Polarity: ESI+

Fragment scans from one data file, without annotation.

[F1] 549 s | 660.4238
660.4238 : 999

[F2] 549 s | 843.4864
843.4864 : 999

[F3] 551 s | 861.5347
861.5347 : 999

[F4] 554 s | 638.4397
638.4397 : 999

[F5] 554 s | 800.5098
800.5098 : 999

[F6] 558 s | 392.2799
392.2798 : 999

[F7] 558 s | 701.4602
701.4602 : 999

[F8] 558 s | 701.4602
77.9406 : 56
88.0200 : 36
96.8613 : 77
158.0737 : 50
233.2236 : 39
463.2683 : 229
479.7471 : 40
701.4617 : 999

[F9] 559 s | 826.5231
60.0819 : 48
71.0741 : 16
86.0974 : 224
96.8576 : 10
96.8638 : 21
104.1079 : 19
125.0006 : 115
184.0741 : 999
826.5261 : 31

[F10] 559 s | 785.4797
60.0819 : 46
61.0295 : 27
67.0553 : 32
79.0552 : 25
81.0708 : 25
85.0294 : 31
86.0973 : 195
87.1008 : 20
91.0398 : 12
91.0552 : 12
93.0707 : 25
95.0864 : 19
96.8596 : 58
96.8637 : 39
97.0291 : 27
121.1014 : 10
125.0002 : 104
184.0498 : 15
184.0737 : 999
185.0774 : 176
186.0785 : 51
491.2628 : 53
507.2596 : 30
519.2960 : 12
785.4753 : 131

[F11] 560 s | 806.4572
96.8649 : 799
120.9674 : 664
614.9984 : 677
665.4484 : 999
690.0046 : 616

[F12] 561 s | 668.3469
654.3324 : 999
668.3469 : 70
